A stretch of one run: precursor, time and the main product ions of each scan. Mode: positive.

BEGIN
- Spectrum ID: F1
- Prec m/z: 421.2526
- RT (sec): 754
#M/Z	I %
421.251	56
339.175	8
311.198	1
310.203	6
309.200	62
229.118	2
228.125	6
227.122	75
147.041	2
146.045	3
145.043	100
130.020	1
113.060	10
83.085	2
END

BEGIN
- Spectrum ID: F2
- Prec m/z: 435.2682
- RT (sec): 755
#M/Z	I %
435.268	57
353.190	8
310.206	4
309.202	16
228.125	5
227.122	83
146.048	4
145.043	100
127.075	14
END

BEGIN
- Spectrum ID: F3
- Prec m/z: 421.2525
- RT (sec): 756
#M/Z	I %
421.253	36
339.174	6
310.203	8
309.200	51
244.939	3
229.116	3
228.122	5
227.121	86
147.041	3
146.047	4
145.043	100
113.059	8
END

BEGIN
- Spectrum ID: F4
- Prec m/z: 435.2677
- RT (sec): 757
#M/Z	I %
435.268	54
353.191	8
310.205	5
309.200	23
228.125	7
227.122	92
146.046	4
145.044	100
127.076	24
END

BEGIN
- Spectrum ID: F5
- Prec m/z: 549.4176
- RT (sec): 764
#M/Z	I %
543.380	7
541.907	4
541.406	5
540.903	8
532.410	4
417.241	8
414.769	6
407.256	5
406.745	5
406.252	9
355.794	5
341.338	5
336.266	4
314.245	6
265.166	5
254.145	5
253.291	4
243.154	8
232.130	16
221.139	17
210.117	20
199.126	10
188.104	9
183.212	4
177.113	32
166.093	12
144.078	4
133.087	52
117.093	5
89.061	100
87.044	4
85.102	18
80.055	4
73.030	5
71.085	5
57.070	5
END

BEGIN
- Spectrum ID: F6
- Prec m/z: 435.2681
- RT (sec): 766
#M/Z	I %
435.269	52
356.354	3
353.191	5
310.203	3
309.199	23
239.149	3
229.118	4
228.125	7
227.122	100
146.046	3
145.043	86
127.077	18
97.103	3
79.022	8
END

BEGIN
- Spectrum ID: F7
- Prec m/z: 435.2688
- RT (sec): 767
#M/Z	I %
435.267	68
356.351	3
353.189	8
310.202	7
309.200	33
228.124	8
227.122	90
147.038	3
146.049	5
145.044	100
128.078	3
127.076	17
79.022	2
END

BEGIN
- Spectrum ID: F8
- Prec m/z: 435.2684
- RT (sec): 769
#M/Z	I %
435.267	57
353.186	3
310.203	3
309.199	31
228.125	4
227.122	100
146.047	3
145.043	100
127.077	16
END

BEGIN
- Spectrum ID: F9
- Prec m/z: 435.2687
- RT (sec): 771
#M/Z	I %
435.268	48
353.193	6
310.201	3
309.200	22
228.127	7
227.122	98
145.044	100
127.076	26
83.085	4
END

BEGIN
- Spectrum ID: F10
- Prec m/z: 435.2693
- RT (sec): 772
#M/Z	I %
435.267	55
354.197	3
353.191	5
310.203	5
309.200	36
229.117	2
228.126	6
227.122	100
146.046	4
145.044	99
127.076	18
83.086	2
END

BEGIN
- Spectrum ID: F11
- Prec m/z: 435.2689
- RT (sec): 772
#M/Z	I %
435.268	53
353.190	7
310.201	3
309.200	29
229.117	4
228.129	7
227.122	90
146.046	4
145.044	100
127.076	14
83.085	3
END

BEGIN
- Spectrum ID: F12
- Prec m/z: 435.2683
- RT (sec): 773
#M/Z	I %
435.267	43
353.192	6
310.201	2
309.201	19
239.150	4
228.124	9
227.122	81
146.049	3
145.044	100
127.076	17
END

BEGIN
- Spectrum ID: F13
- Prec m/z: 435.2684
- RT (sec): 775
#M/Z	I %
435.268	74
353.189	7
310.203	7
309.199	52
229.115	3
228.124	5
227.122	82
147.036	2
146.048	2
145.043	100
128.081	2
127.077	14
END

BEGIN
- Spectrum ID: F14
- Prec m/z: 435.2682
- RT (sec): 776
#M/Z	I %
435.268	77
353.191	8
310.204	7
309.200	54
229.117	1
228.126	7
227.121	99
147.040	4
146.046	3
145.043	100
127.077	17
END

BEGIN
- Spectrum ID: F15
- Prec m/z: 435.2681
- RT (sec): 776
#M/Z	I %
435.268	72
353.191	9
310.202	10
309.201	56
229.122	2
228.126	8
227.122	99
146.048	2
145.044	100
128.080	1
127.076	16
83.086	2
END

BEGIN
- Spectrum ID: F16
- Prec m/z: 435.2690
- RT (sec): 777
#M/Z	I %
435.267	71
354.192	2
353.191	9
310.205	6
309.200	53
229.116	1
228.125	9
227.122	91
146.046	4
145.043	100
127.076	19
83.086	2
END

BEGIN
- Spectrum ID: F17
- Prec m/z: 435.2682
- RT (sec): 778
#M/Z	I %
435.269	89
354.193	2
353.190	8
310.206	8
309.201	65
228.126	8
227.122	100
147.041	3
146.045	3
145.044	100
127.076	21
END

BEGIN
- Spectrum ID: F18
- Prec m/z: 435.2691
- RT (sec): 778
#M/Z	I %
435.268	71
353.189	6
311.195	2
310.202	5
309.200	53
229.117	2
228.126	10
227.122	98
147.040	2
146.048	4
145.044	100
127.076	20
109.065	2
83.085	2
81.070	3
END

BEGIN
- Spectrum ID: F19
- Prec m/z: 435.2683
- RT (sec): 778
#M/Z	I %
435.268	72
353.190	5
311.200	2
310.204	7
309.200	48
228.124	8
227.122	100
146.046	3
145.044	97
127.076	13
END

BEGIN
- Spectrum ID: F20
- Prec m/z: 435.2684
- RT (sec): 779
#M/Z	I %
435.268	66
354.196	2
353.192	7
311.206	2
310.204	9
309.200	54
228.126	6
227.122	96
147.043	1
146.047	3
145.044	100
127.076	14
83.086	2
81.071	2
END

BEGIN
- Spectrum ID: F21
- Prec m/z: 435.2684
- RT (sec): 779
#M/Z	I %
435.268	72
353.192	9
311.200	2
310.204	8
309.200	60
229.119	3
228.125	9
227.122	99
147.039	1
146.048	3
145.043	100
127.076	11
83.085	2
81.070	2
END

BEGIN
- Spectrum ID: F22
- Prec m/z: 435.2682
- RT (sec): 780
#M/Z	I %
435.268	70
354.191	1
353.190	7
311.205	2
310.204	7
309.200	58
229.119	1
228.125	5
227.122	99
147.039	2
146.047	2
145.043	100
127.076	14
83.087	2
END

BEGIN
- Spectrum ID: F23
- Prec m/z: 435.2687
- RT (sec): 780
#M/Z	I %
435.268	70
354.194	2
353.192	7
311.199	1
310.203	8
309.200	63
229.116	2
228.125	9
227.122	90
147.041	1
146.047	3
145.044	100
127.075	13
109.065	1
83.087	2
81.070	2
END

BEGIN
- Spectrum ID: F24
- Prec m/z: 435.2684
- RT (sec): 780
#M/Z	I %
435.269	80
353.189	8
311.202	1
310.204	9
309.200	61
229.120	2
228.126	7
227.122	91
146.046	2
145.043	100
127.076	11
109.067	2
83.086	2
END

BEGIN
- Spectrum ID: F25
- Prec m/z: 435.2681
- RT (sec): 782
#M/Z	I %
435.268	81
354.196	1
353.190	9
311.197	2
310.203	9
309.200	73
229.118	1
228.124	7
227.122	96
146.046	3
145.043	100
127.077	13
83.085	2
81.071	1
END

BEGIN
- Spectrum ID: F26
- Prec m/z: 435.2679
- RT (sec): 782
#M/Z	I %
435.268	84
353.192	8
311.200	1
310.206	8
309.200	72
229.117	2
228.125	8
227.122	98
147.042	1
146.048	3
145.044	100
128.081	1
127.076	14
83.086	1
81.071	1
END

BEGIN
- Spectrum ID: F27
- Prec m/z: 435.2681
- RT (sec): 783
#M/Z	I %
435.268	76
353.189	6
311.198	2
310.202	8
309.200	70
229.119	2
228.124	7
227.122	89
147.040	2
146.047	3
145.043	100
128.080	1
127.076	14
83.086	2
END

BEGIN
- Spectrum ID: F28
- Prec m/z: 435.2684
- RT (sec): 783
#M/Z	I %
435.268	75
354.194	1
353.191	8
311.199	1
310.204	10
309.200	67
228.125	7
227.122	96
147.041	2
146.046	3
145.043	100
127.075	14
83.085	2
81.071	1
END

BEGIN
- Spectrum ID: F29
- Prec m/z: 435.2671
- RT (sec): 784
#M/Z	I %
435.268	71
353.192	7
311.195	1
310.205	9
309.200	59
229.121	1
228.124	10
227.122	100
146.046	3
145.043	92
127.076	17
83.085	2
END

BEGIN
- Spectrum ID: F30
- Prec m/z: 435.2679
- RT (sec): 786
#M/Z	I %
435.269	55
353.188	7
310.207	5
309.200	61
228.123	8
227.122	82
145.044	100
127.076	11
109.068	2
END

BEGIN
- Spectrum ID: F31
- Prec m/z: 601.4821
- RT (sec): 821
#M/Z	I %
601.481	100
322.246	2
321.241	11
END

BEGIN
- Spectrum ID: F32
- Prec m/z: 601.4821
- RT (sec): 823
#M/Z	I %
601.481	100
599.435	11
322.244	2
321.239	9
END

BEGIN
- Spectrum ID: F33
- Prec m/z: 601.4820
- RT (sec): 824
#M/Z	I %
601.481	100
599.427	32
321.240	7
END

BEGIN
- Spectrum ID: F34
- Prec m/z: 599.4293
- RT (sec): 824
#M/Z	I %
599.430	100
321.248	6
END

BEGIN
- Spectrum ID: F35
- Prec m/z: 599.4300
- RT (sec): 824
#M/Z	I %
599.428	100
END

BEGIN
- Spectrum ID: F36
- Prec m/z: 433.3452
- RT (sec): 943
#M/Z	I %
433.344	100
END

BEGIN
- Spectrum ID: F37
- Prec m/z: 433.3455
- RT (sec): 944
#M/Z	I %
433.346	100
END

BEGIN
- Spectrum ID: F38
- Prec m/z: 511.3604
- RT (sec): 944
#M/Z	I %
434.350	19
433.345	71
102.009	5
101.004	100
END

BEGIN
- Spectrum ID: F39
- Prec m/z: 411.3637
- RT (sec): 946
#M/Z	I %
411.363	100
107.087	3
107.051	4
95.086	6
93.071	2
82.075	2
81.071	21
69.071	2
END

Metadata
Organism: Streptomyces coelicolor
Instrument: ESI-qQTOF Impact II
Sample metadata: strain: M1146; genotype: host without cluster; extract: ethyl acetate crude extract; method: positive mode LC-MS/MS; medium: A1 medium
Data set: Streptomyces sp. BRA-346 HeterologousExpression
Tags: Marine Bacteria, Heterologous Expression, Epoxyketone peptides, Proteasome inhibitors, Metabolomics, NP3_MS_Workflow
Repository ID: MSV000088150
